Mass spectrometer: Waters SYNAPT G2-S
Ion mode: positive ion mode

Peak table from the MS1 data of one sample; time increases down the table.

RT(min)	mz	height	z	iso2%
7.26	174.145	2.3e2	-	-
7.26	197.124	1.8e2	-	-
7.26	181.103	1.2e2	-	-
7.26	209.977	1.0e2	-	-
7.27	214.139	2.3e2	-	-
7.27	135.986	1.6e2	-	-
7.27	158.956	1.3e2	-	-
7.29	279.866	1.5e2	-	-
7.29	114.957	1.2e2	-	-
7.30	190.929	4.3e2	-	-
7.30	173.072	3.7e2	-	-
7.30	289.163	3.2e2	-	-
7.30	219.054	2.7e2	-	-
7.30	157.998	1.5e2	-	-
7.30	104.064	1.4e2	-	-
7.30	97.984	1.1e2	-	-
7.32	151.917	2.4e2	-	-
7.32	140.989	1.8e2	-	-
7.32	99.962	1.5e2	-	-
7.33	97.954	2.0e2	-	-
7.33	118.058	1.9e2	-	-
7.34	172.128	2.4e2	-	-
7.34	213.041	2.4e2	-	-
7.34	114.965	1.3e2	-	-
7.34	325.164	1.1e2	-	-
7.35	131.944	1.6e2	-	-
7.35	629.332	1.5e2	-	-
7.35	258.885	1.3e2	-	-
7.37	613.359	3.6e2	-	-
7.37	214.136	2.1e2	-	-
7.37	184.108	1.8e2	-	-
7.37	317.050	1.4e2	-	-
7.37	199.145	1.6e2	-	-
7.41	277.093	1.4e2	-	-
7.41	217.858	9.7e1	-	-
7.42	183.108	3.2e2	-	-
7.42	172.973	2.2e2	-	-
7.42	218.927	1.1e2	-	-
7.42	140.956	9.1e1	-	-
7.43	429.249	2.0e2	-	-
7.43	118.080	2.0e2	-	-
7.43	657.387	1.8e2	-	-
7.46	188.160	3.9e2	-	-
7.46	170.092	2.3e2	-	-
7.46	284.293	2.1e2	-	-
7.46	143.100	2.0e2	-	-
7.46	255.118	1.8e2	-	-
7.46	227.122	1.3e2	-	-
7.46	143.953	1.3e2	-	-
7.47	125.980	2.9e2	-	-
7.47	103.948	2.3e2	-	-
7.47	252.024	1.8e2	-	-
7.48	141.977	3.6e2	-	-
7.48	243.118	1.8e2	-	-
7.49	135.074	1.9e2	-	-
7.49	124.949	1.9e2	-	-
7.49	325.164	1.6e2	-	-
7.49	187.120	1.6e2	-	-
7.49	171.095	1.3e2	-	-
7.49	348.238	1.2e2	-	-
7.49	114.960	1.1e2	-	-
7.51	208.939	2.2e2	-	-
7.51	114.965	1.5e2	-	-
7.51	413.276	1.4e2	-	-
7.51	400.131	8.1e1	-	-
7.52	312.326	2.3e2	-	-
7.52	199.177	1.6e2	-	-
7.52	285.128	1.5e2	-	-
7.52	118.059	1.4e2	-	-
7.52	156.956	1.2e2	-	-
7.54	289.161	3.4e2	-	-
7.54	158.184	2.6e2	-	-
7.54	177.122	2.2e2	-	-
7.54	147.039	1.9e2	-	-
7.54	127.973	1.6e2	-	-
7.54	112.961	1.5e2	-	-
7.54	131.923	9.6e1	-	-
7.57	115.957	2.0e2	-	-
7.57	230.886	2.0e2	-	-
7.57	161.090	1.9e2	-	-
7.57	944.369	1.8e2	-	-
7.57	181.103	1.8e2	-	-
7.57	288.151	1.6e2	-	-
7.59	145.029	2.5e2	-	-
7.59	279.120	1.2e2	-	-
7.63	127.026	3.0e2	-	-
7.63	213.107	2.5e2	-	-
7.63	140.961	1.8e2	-	-
7.66	117.083	2.3e2	-	-
7.66	144.075	2.1e2	-	-
7.66	187.124	2.0e2	-	-
7.66	251.015	2.0e2	-	-
7.68	116.969	3.4e2	-	-
7.68	245.135	3.2e2	-	-
7.68	109.962	1.2e2	-	-
7.71	227.124	2.8e2	-	-
7.71	163.034	1.6e2	-	-
7.71	281.050	1.5e2	-	-
7.71	235.042	1.3e2	-	-
7.71	217.952	9.0e1	-	-
